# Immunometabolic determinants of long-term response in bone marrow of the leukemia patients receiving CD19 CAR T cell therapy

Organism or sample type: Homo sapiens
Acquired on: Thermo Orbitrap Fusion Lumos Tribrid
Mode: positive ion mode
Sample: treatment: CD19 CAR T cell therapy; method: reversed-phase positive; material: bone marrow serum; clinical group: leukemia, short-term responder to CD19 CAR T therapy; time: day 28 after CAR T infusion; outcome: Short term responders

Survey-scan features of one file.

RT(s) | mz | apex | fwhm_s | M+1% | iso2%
429 | 654.7995 | 1.2e6 | 2 | - | -
429 | 1026.8779 | 1.2e6 | 2 | - | -
429 | 657.0442 | 1.1e6 | 2 | - | -
429 | 283.1077 | 1.0e6 | 2 | - | -
429 | 867.4086 | 9.4e5 | 3 | 162 | -
429 | 873.0643 | 9.0e5 | 2 | - | -
430 | 286.2015 | 6.0e6 | 3 | 16 | -
430 | 218.2116 | 1.1e6 | 2 | - | -
431 | 302.1025 | 2.5e6 | 4 | 18 | -
431 | 770.3735 | 1.2e6 | 2 | - | -
431 | 769.7056 | 1.8e6 | 2 | - | -
432 | 376.6245 | 1.9e6 | 3 | 41 | -
432 | 474.3271 | 1.8e6 | 5 | 27 | -
433 | 111.0202 | 9.8e5 | 50 | - | -
434 | 619.7515 | 2.6e6 | 2 | 69 | -
434 | 145.0352 | 1.0e6 | 58 | - | -
435 | 156.0110 | 3.5e6 | 3 | - | -
435 | 190.0975 | 3.2e6 | 3 | - | -
435 | 160.0869 | 2.7e6 | 3 | - | -
435 | 108.0443 | 2.4e6 | 3 | - | -
435 | 178.2882 | 2.0e6 | 2 | - | -
435 | 361.9920 | 1.6e6 | 3 | - | -
435 | 292.0155 | 1.4e6 | 3 | - | -
435 | 1121.0596 | 1.4e6 | 2 | - | -
435 | 1120.0585 | 1.2e6 | 2 | - | -
435 | 386.0616 | 1.1e6 | 3 | - | -
435 | 188.0818 | 1.0e6 | 3 | - | -
435 | 529.0932 | 6.9e6 | 3 | 20 | -
435 | 147.0791 | 1.4e6 | 3 | - | -
435 | 144.1747 | 1.3e6 | 2 | - | -
435 | 299.1175 | 1.2e6 | 4 | - | -
435 | 234.2066 | 1.1e6 | 2 | - | -
435 | 361.2197 | 1.1e6 | 6 | - | -
435 | 356.2642 | 9.5e5 | 6 | - | -
435 | 187.5334 | 8.8e5 | 3 | - | -
436 | 274.1650 | 9.0e5 | 4 | - | -
436 | 339.2376 | 8.8e5 | 6 | - | -
436 | 518.3533 | 1.5e6 | 5 | 28 | -
437 | 366.0717 | 6.0e6 | 12 | 18 | -
439 | 302.1026 | 3.1e6 | 2 | - | -
439 | 301.1185 | 2.6e6 | 3 | - | -
439 | 319.1290 | 1.0e6 | 2 | - | -
439 | 562.3796 | 9.5e5 | 3 | - | -
439 | 393.0829 | 1.8e6 | 6 | - | -
439 | 400.2905 | 1.5e6 | 6 | - | -
440 | 224.0632 | 6.9e6 | 3 | - | -
443 | 163.1329 | 5.7e6 | 4 | - | -
443 | 406.0646 | 3.7e6 | 3 | - | -
443 | 185.1150 | 3.4e6 | 3 | - | -
443 | 368.0875 | 2.4e6 | 2 | - | -
443 | 202.0335 | 2.1e6 | 2 | - | -
443 | 318.0521 | 4.0e6 | 2 | - | -
445 | 444.3169 | 1.8e6 | 6 | - | -
446 | 333.1447 | 6.7e6 | 2 | - | -
447 | 756.4486 | 6.9e6 | 5 | - | -
447 | 882.1877 | 6.9e6 | 4 | 122 | -
447 | 354.0720 | 6.4e6 | 3 | - | -
447 | 794.0202 | 6.2e6 | 3 | - | -
447 | 836.1796 | 6.1e6 | 2 | - | -
447 | 756.5919 | 5.4e6 | 4 | - | -
447 | 756.3054 | 4.8e6 | 5 | - | -
447 | 722.0194 | 4.6e6 | 4 | - | -
447 | 722.1559 | 4.5e6 | 2 | - | -
447 | 794.1210 | 4.5e6 | 5 | - | -
447 | 882.6895 | 4.3e6 | 3 | - | -
447 | 722.2027 | 3.1e6 | 4 | - | -
447 | 1134.5266 | 2.6e6 | 2 | - | -
448 | 992.6485 | 7.1e6 | 2 | - | -
448 | 836.1272 | 6.9e6 | 6 | - | -
448 | 794.4714 | 6.7e6 | 2 | - | -
448 | 178.2883 | 6.2e6 | 2 | - | -
448 | 882.6337 | 6.2e6 | 3 | - | -
448 | 1058.6243 | 6.2e6 | 3 | - | -
448 | 756.4962 | 6.2e6 | 3 | - | -
448 | 1058.4908 | 6.1e6 | 2 | - | -
448 | 992.7112 | 6.1e6 | 3 | - | -
448 | 934.0227 | 6.0e6 | 3 | - | -
448 | 934.4951 | 5.9e6 | 3 | - | -
448 | 794.1699 | 5.5e6 | 4 | - | -
448 | 934.4351 | 5.4e6 | 3 | - | -
448 | 756.5442 | 5.3e6 | 4 | - | -
448 | 992.2726 | 4.6e6 | 3 | - | -
448 | 722.2472 | 4.3e6 | 3 | - | -
448 | 1134.1690 | 4.3e6 | 4 | - | -
448 | 835.7060 | 4.1e6 | 4 | - | -
448 | 1058.8926 | 4.0e6 | 4 | - | -
448 | 992.3359 | 3.9e6 | 6 | 92 | -
448 | 1058.8260 | 3.9e6 | 5 | - | -
448 | 1058.4236 | 3.9e6 | 2 | 171 | -
448 | 933.9638 | 3.6e6 | 5 | - | -
448 | 882.8009 | 3.5e6 | 3 | - | -
448 | 836.2849 | 3.2e6 | 5 | - | -
448 | 992.9016 | 3.2e6 | 2 | - | -
448 | 1134.2415 | 3.2e6 | 3 | - | -
448 | 835.7591 | 3.1e6 | 2 | - | -
448 | 1134.3110 | 2.8e6 | 7 | - | -
448 | 1058.3558 | 2.5e6 | 3 | 283 | -
448 | 841.3900 | 2.1e6 | 4 | - | -
448 | 488.3430 | 2.1e6 | 7 | - | -
448 | 722.2904 | 2.1e6 | 3 | - | -
448 | 1002.5867 | 1.9e6 | 5 | - | -
448 | 934.5550 | 1.7e6 | 5 | - | -
448 | 803.3691 | 1.6e6 | 5 | - | -
448 | 756.2608 | 1.4e6 | 4 | - | -
448 | 794.0711 | 6.4e6 | 3 | - | -
448 | 1134.0952 | 3.6e6 | 3 | - | -
448 | 882.0765 | 3.1e6 | 3 | - | -
448 | 794.5218 | 2.6e6 | 5 | - | -
448 | 1221.1781 | 2.0e6 | 4 | - | -
449 | 756.6872 | 1.7e6 | 4 | - | -
449 | 1134.3835 | 2.1e6 | 4 | - | -
451 | 428.0695 | 6.7e6 | 3 | - | -
451 | 920.0680 | 6.1e6 | 3 | - | -
451 | 532.3694 | 2.1e6 | 3 | - | -
451 | 1242.9692 | 1.9e6 | 2 | - | -
451 | 971.2315 | 1.7e6 | 3 | - | -
451 | 829.3217 | 6.7e6 | 5 | - | -
451 | 603.6913 | 6.6e6 | 2 | - | -
451 | 804.8102 | 6.5e6 | 2 | 56 | -
451 | 737.2865 | 6.0e6 | 4 | 41 | -
451 | 947.6521 | 5.5e6 | 3 | - | -
451 | 603.7822 | 5.5e6 | 4 | - | -
451 | 715.6103 | 5.2e6 | 4 | - | -
451 | 1105.7592 | 5.1e6 | 2 | 129 | -
451 | 919.9244 | 5.1e6 | 5 | - | -
451 | 850.0779 | 4.3e6 | 3 | - | -
451 | 1105.5906 | 4.3e6 | 2 | 152 | -
451 | 804.6837 | 4.2e6 | 4 | 119 | -
451 | 919.4952 | 3.9e6 | 2 | - | -
451 | 663.6587 | 3.6e6 | 4 | - | -
451 | 849.8284 | 3.3e6 | 3 | - | -
451 | 1242.4638 | 3.2e6 | 4 | - | -
451 | 849.9534 | 3.0e6 | 4 | - | -
451 | 603.9647 | 2.4e6 | 3 | - | -
451 | 755.7379 | 2.2e6 | 2 | - | -
452 | 715.7214 | 3.7e6 | 3 | - | -
452 | 664.3602 | 3.6e6 | 4 | - | -
452 | 603.8733 | 3.5e6 | 5 | - | -
452 | 603.6000 | 3.5e6 | 3 | - | -
452 | 1242.7181 | 3.0e6 | 3 | - | -
452 | 715.4981 | 1.9e6 | 3 | 113 | -
452 | 1252.7542 | 7.0e6 | 3 | - | -
452 | 1096.1615 | 6.2e6 | 2 | - | -
452 | 1170.1862 | 5.8e6 | 3 | - | -
452 | 919.6382 | 5.5e6 | 4 | - | -
452 | 1253.4708 | 5.1e6 | 5 | - | -
452 | 1336.4974 | 5.0e6 | 2 | - | -
452 | 1169.1842 | 4.9e6 | 3 | - | -
452 | 1087.6537 | 3.0e6 | 3 | - | -
452 | 1065.8436 | 2.7e6 | 3 | - | -
452 | 1039.3882 | 2.7e6 | 4 | - | -
452 | 850.2043 | 1.9e6 | 5 | - | -
453 | 1039.4993 | 7.0e6 | 2 | 240 | -
453 | 877.4314 | 6.2e6 | 3 | - | -
453 | 943.4563 | 6.1e6 | 3 | - | -
453 | 1087.5286 | 5.6e6 | 3 | - | -
453 | 1346.2132 | 5.2e6 | 2 | - | -
453 | 942.7547 | 5.1e6 | 2 | - | -
453 | 1097.0383 | 4.9e6 | 3 | - | -
453 | 1176.5592 | 4.9e6 | 2 | - | -
453 | 1196.9443 | 4.9e6 | 2 | 108 | -
453 | 1336.9272 | 4.7e6 | 3 | - | -
453 | 1336.7811 | 4.7e6 | 3 | - | -
453 | 1198.6935 | 4.6e6 | 2 | - | -
453 | 664.4604 | 4.3e6 | 5 | - | -
453 | 1032.0499 | 4.2e6 | 3 | - | -
453 | 877.2307 | 4.0e6 | 3 | - | -
453 | 974.3646 | 3.9e6 | 3 | 277 | -
453 | 975.2576 | 3.8e6 | 3 | - | -
453 | 1185.3077 | 3.8e6 | 4 | - | -
453 | 1160.6804 | 3.8e6 | 3 | - | -
453 | 1176.6876 | 3.7e6 | 2 | - | -
453 | 1096.0343 | 3.4e6 | 3 | - | -
453 | 1198.9441 | 3.2e6 | 3 | - | -
453 | 1198.8225 | 3.0e6 | 4 | - | -
453 | 1183.6891 | 2.8e6 | 3 | - | -
453 | 1337.0671 | 2.7e6 | 2 | - | -
453 | 1196.8211 | 2.6e6 | 5 | 136 | -
453 | 1184.9329 | 2.3e6 | 4 | - | -
453 | 1174.9373 | 2.3e6 | 4 | - | -
453 | 1176.4345 | 2.3e6 | 3 | - | -
453 | 966.9169 | 2.3e6 | 3 | - | -
453 | 1071.8431 | 5.8e6 | 3 | 154 | -
453 | 1336.6395 | 5.6e6 | 3 | - | -
453 | 1160.8072 | 5.2e6 | 3 | - | -
453 | 972.3655 | 5.0e6 | 3 | - | -
453 | 877.3300 | 4.0e6 | 3 | - | -
453 | 1252.6111 | 3.7e6 | 3 | 67 | -
453 | 1184.6826 | 3.6e6 | 4 | - | -
453 | 1378.6523 | 3.1e6 | 2 | - | -
453 | 1032.2738 | 2.6e6 | 3 | - | -
453 | 1198.5696 | 2.4e6 | 3 | - | -
453 | 1087.9089 | 2.4e6 | 4 | - | -
453 | 1235.0825 | 2.3e6 | 3 | 86 | -
453 | 1220.0732 | 1.7e6 | 3 | - | -
454 | 1387.9426 | 6.8e6 | 2 | 121 | -
454 | 1377.9384 | 5.9e6 | 3 | - | -
454 | 1378.5084 | 5.6e6 | 2 | - | -
454 | 1378.0797 | 5.3e6 | 2 | - | -
454 | 1197.1938 | 4.5e6 | 3 | - | -
454 | 1071.9546 | 4.4e6 | 4 | 204 | -
454 | 1079.6250 | 4.4e6 | 2 | - | -
454 | 1197.0698 | 3.7e6 | 3 | - | -
454 | 1378.3673 | 3.5e6 | 3 | - | -
454 | 1205.5679 | 3.5e6 | 2 | - | -
454 | 1220.3238 | 3.2e6 | 3 | - | -
454 | 1197.5670 | 1.8e6 | 4 | - | -
455 | 576.3959 | 1.3e6 | 6 | - | -
456 | 620.4222 | 1.3e6 | 4 | - | -
456 | 311.1654 | 9.0e5 | 13 | - | -
457 | 934.2010 | 1.1e6 | 9 | - | -
457 | 1095.1718 | 9.1e5 | 3 | - | -
457 | 145.0352 | 9.4e5 | 11 | - | -
458 | 414.3065 | 1.2e6 | 6 | - | -
458 | 664.4491 | 1.0e6 | 5 | - | -
459 | 195.1227 | 1.2e6 | 15 | - | -
459 | 123.0804 | 1.0e6 | 15 | - | -
460 | 366.1173 | 3.2e6 | 3 | - | -
460 | 139.9878 | 9.6e5 | 14 | - | -
460 | 458.3329 | 1.9e6 | 6 | - | -
461 | 1106.0131 | 1.1e6 | 3 | - | -
461 | 128.9507 | 1.1e6 | 14 | - | -
461 | 137.9873 | 9.1e5 | 14 | - | -
461 | 278.1388 | 8.9e5 | 3 | - | -
462 | 967.7606 | 1.3e6 | 2 | - | -
462 | 1087.7151 | 1.2e6 | 2 | - | -
462 | 967.6360 | 1.1e6 | 3 | 84 | -
462 | 1106.2971 | 8.8e5 | 5 | - | -
462 | 951.8788 | 2.0e6 | 3 | - | -
462 | 952.1278 | 1.4e6 | 2 | - | -
462 | 1088.0028 | 1.3e6 | 2 | - | -
462 | 967.8857 | 1.3e6 | 2 | - | -
463 | 502.3590 | 2.6e6 | 6 | 26 | -
463 | 186.9563 | 1.8e6 | 28 | - | -
463 | 269.1568 | 1.2e6 | 15 | - | -
463 | 125.9862 | 1.0e6 | 14 | - | -
463 | 126.1364 | 1.0e6 | 14 | - | -
464 | 111.0202 | 1.3e6 | 16 | - | -
464 | 169.9773 | 1.2e6 | 15 | - | -
464 | 318.1913 | 1.1e6 | 8 | - | -
465 | 546.3852 | 2.5e6 | 6 | 32 | -
465 | 1276.9233 | 2.0e6 | 4 | - | -
465 | 430.2954 | 1.7e6 | 2 | - | -
465 | 1135.5618 | 2.3e6 | 4 | - | -
465 | 1297.7856 | 2.3e6 | 4 | - | -
465 | 1297.4976 | 2.2e6 | 6 | - | -
465 | 1135.3096 | 1.9e6 | 4 | 81 | -
465 | 1297.3549 | 1.7e6 | 4 | - | -
465 | 1277.2062 | 1.6e6 | 4 | - | -
465 | 1135.9389 | 1.2e6 | 4 | - | -
465 | 1297.2107 | 1.1e6 | 4 | - | -
466 | 178.2876 | 6.2e6 | 6 | - | -
466 | 1297.9276 | 3.1e6 | 4 | - | -
466 | 1282.0515 | 2.9e6 | 4 | - | -
466 | 141.5941 | 2.9e6 | 2 | - | -
466 | 1282.1935 | 2.8e6 | 2 | - | -
466 | 1486.0685 | 2.7e6 | 3 | 408 | -
466 | 1281.7644 | 2.4e6 | 4 | - | -
466 | 1272.2032 | 2.3e6 | 4 | - | -
466 | 1135.6878 | 2.2e6 | 3 | - | -
466 | 1282.4809 | 2.0e6 | 5 | - | -
466 | 1282.3359 | 1.9e6 | 3 | - | -
466 | 1272.4916 | 1.8e6 | 4 | - | -
466 | 1279.9140 | 1.8e6 | 2 | - | -
466 | 1121.7944 | 1.7e6 | 2 | 147 | -
466 | 1267.7717 | 1.3e6 | 4 | - | -
466 | 1280.4829 | 1.3e6 | 5 | - | -
466 | 1121.5480 | 1.2e6 | 3 | - | -
466 | 1297.6406 | 4.3e6 | 4 | - | -
466 | 1273.7754 | 3.9e6 | 2 | - | -
466 | 1122.0446 | 3.5e6 | 2 | - | -
466 | 1114.6802 | 3.0e6 | 3 | - | -
466 | 1122.1713 | 2.9e6 | 2 | - | -
466 | 1281.9069 | 2.9e6 | 4 | - | -
466 | 141.6100 | 2.9e6 | 2 | - | -
466 | 141.6259 | 2.8e6 | 3 | - | -
466 | 1272.0577 | 2.8e6 | 2 | - | -
466 | 1113.3017 | 2.5e6 | 3 | - | -
466 | 1120.3008 | 2.5e6 | 3 | - | -
466 | 1271.9176 | 2.5e6 | 2 | - | -
466 | 141.6417 | 2.3e6 | 2 | - | -
466 | 1272.3502 | 2.3e6 | 4 | - | -
466 | 1113.4319 | 2.2e6 | 2 | - | -
466 | 1280.3427 | 2.2e6 | 2 | - | -
466 | 1268.0623 | 2.1e6 | 2 | - | -
466 | 141.5782 | 2.1e6 | 2 | - | -
466 | 1298.0709 | 1.9e6 | 4 | - | -
466 | 123.9367 | 1.8e6 | 2 | - | -
466 | 123.9228 | 1.8e6 | 2 | - | -
466 | 123.9089 | 1.7e6 | 2 | - | -
466 | 271.1725 | 1.2e6 | 15 | - | -
466 | 497.3435 | 1.1e6 | 11 | - | -
466 | 141.6136 | 8.8e5 | 2 | - | -
467 | 590.4112 | 2.2e6 | 5 | - | -
467 | 1280.2016 | 1.8e6 | 4 | - | -
467 | 1277.7759 | 1.3e6 | 4 | - | -
467 | 1120.1766 | 1.2e6 | 3 | - | -
468 | 363.2167 | 3.4e6 | 2 | - | -
468 | 1111.5646 | 1.1e6 | 4 | - | -
468 | 1026.5152 | 7.0e6 | 3 | - | -
468 | 1172.5860 | 6.9e6 | 3 | 57 | -
468 | 1173.4462 | 6.8e6 | 4 | - | -
468 | 1026.7664 | 5.5e6 | 3 | - | -
468 | 1026.1392 | 5.3e6 | 3 | 144 | -
468 | 1368.6780 | 3.7e6 | 3 | - | -
468 | 1368.1827 | 3.6e6 | 3 | 137 | -
468 | 1172.4437 | 3.5e6 | 3 | - | -
468 | 1026.8910 | 2.9e6 | 3 | - | -
468 | 1368.0158 | 2.2e6 | 2 | 197 | -
468 | 1197.3361 | 1.5e6 | 2 | - | -
469 | 246.2428 | 4.8e6 | 2 | - | -
469 | 1111.4388 | 2.0e6 | 4 | - | -
469 | 634.4375 | 2.0e6 | 5 | - | -
469 | 255.1775 | 9.3e5 | 11 | - | -
469 | 981.5025 | 5.8e6 | 2 | 166 | -
469 | 981.9483 | 4.4e6 | 3 | - | -
470 | 1104.6909 | 4.5e6 | 3 | - | -
470 | 1104.8165 | 4.0e6 | 2 | - | -
470 | 1261.9276 | 3.7e6 | 2 | - | -
470 | 883.5534 | 3.2e6 | 2 | - | -
470 | 981.3911 | 2.8e6 | 2 | 249 | -
470 | 678.4639 | 1.5e6 | 3 | - | -
471 | 1109.1882 | 6.0e6 | 3 | - | -
472 | 1109.3156 | 5.0e6 | 4 | - | -
472 | 985.9454 | 3.6e6 | 3 | - | -
472 | 1093.4347 | 3.4e6 | 3 | - | -
472 | 881.7529 | 6.1e6 | 3 | - | -
472 | 1093.3063 | 6.0e6 | 3 | - | -
472 | 885.6858 | 4.6e6 | 5 | - | -
472 | 1093.1801 | 4.2e6 | 5 | - | -
472 | 1109.0609 | 4.2e6 | 5 | 138 | -
472 | 1108.9361 | 3.1e6 | 3 | 173 | -
473 | 980.3908 | 6.3e6 | 4 | - | -
473 | 979.3886 | 5.4e6 | 3 | - | -
473 | 986.0557 | 5.4e6 | 3 | - | -
473 | 881.9495 | 5.0e6 | 2 | - | -
473 | 1106.5613 | 3.0e6 | 3 | - | -
473 | 1447.9026 | 5.0e6 | 2 | - | -
473 | 1469.2459 | 3.6e6 | 3 | - | -
473 | 1106.6852 | 3.3e6 | 3 | - | -
474 | 1226.7700 | 5.8e6 | 3 | - | -
474 | 1226.9112 | 5.5e6 | 2 | - | -
474 | 1240.6304 | 4.6e6 | 2 | - | -
474 | 954.1550 | 4.3e6 | 2 | - | -
474 | 954.0433 | 3.9e6 | 2 | - | -
474 | 954.4889 | 3.6e6 | 2 | - | -
474 | 1074.0492 | 2.9e6 | 2 | - | -
474 | 881.8519 | 2.9e6 | 2 | - | -
475 | 1073.9244 | 6.3e6 | 2 | - | -
475 | 1226.6261 | 5.4e6 | 2 | - | -
475 | 1073.1734 | 4.9e6 | 3 | 193 | -
475 | 1227.0541 | 4.0e6 | 2 | - | -
475 | 299.1393 | 3.9e6 | 2 | - | -
475 | 190.9931 | 1.5e6 | 8 | - | -
476 | 370.0668 | 1.7e6 | 2 | - | -
477 | 478.1972 | 1.7e6 | 3 | - | -
477 | 195.1227 | 1.1e6 | 7 | - | -
477 | 269.1568 | 1.0e6 | 6 | - | -
477 | 1097.0552 | 1.4e6 | 3 | - | -
477 | 1253.9189 | 1.3e6 | 3 | - | -
477 | 999.8349 | 1.1e6 | 4 | 114 | -
477 | 1066.6810 | 1.1e6 | 3 | 137 | -
478 | 1140.5678 | 2.3e6 | 3 | - | -
478 | 1014.0621 | 2.1e6 | 2 | 95 | -
478 | 1066.9293 | 1.7e6 | 3 | - | -
478 | 1097.4324 | 1.3e6 | 3 | - | -
479 | 1140.6945 | 2.0e6 | 3 | - | -
479 | 1124.8121 | 1.8e6 | 2 | - | -
479 | 257.1932 | 1.6e6 | 7 | - | -
479 | 1066.8059 | 1.5e6 | 2 | - | -
479 | 1124.5630 | 1.3e6 | 2 | - | -
479 | 1285.0695 | 1.3e6 | 4 | - | -
479 | 999.7222 | 1.3e6 | 2 | - | -
479 | 1000.0551 | 1.1e6 | 4 | - | -
479 | 1139.3176 | 9.2e5 | 3 | - | -
479 | 1140.4429 | 9.1e5 | 3 | - | -
479 | 1235.6291 | 1.9e6 | 3 | - | -
479 | 1140.8204 | 1.9e6 | 4 | - | -
479 | 1124.6866 | 1.6e6 | 4 | - | -
479 | 516.3744 | 1.6e6 | 6 | - | -
479 | 162.9981 | 1.4e6 | 7 | - | -
479 | 113.9636 | 1.3e6 | 7 | - | -
479 | 128.9507 | 1.1e6 | 6 | - | -
479 | 158.0028 | 9.5e5 | 6 | - | -
480 | 560.4007 | 1.9e6 | 5 | - | -
480 | 604.4274 | 2.1e6 | 4 | - | -
481 | 299.1394 | 2.4e6 | 3 | - | -
481 | 139.9878 | 1.0e6 | 6 | - | -
482 | 648.4535 | 2.0e6 | 3 | - | -
482 | 692.4795 | 1.6e6 | 2 | - | -
483 | 1152.0594 | 7.0e6 | 2 | - | -
483 | 1024.1184 | 5.8e6 | 2 | - | -
483 | 1024.1760 | 5.5e6 | 5 | - | -
483 | 1160.6636 | 5.9e6 | 3 | - | -
483 | 1152.1951 | 5.7e6 | 4 | - | -
483 | 1088.2495 | 5.2e6 | 5 | - | -
483 | 1337.8422 | 5.0e6 | 5 | - | -
483 | 1087.6221 | 5.0e6 | 5 | 89 | -
483 | 1160.5325 | 4.2e6 | 3 | - | -
483 | 1161.8617 | 4.1e6 | 7 | - | -
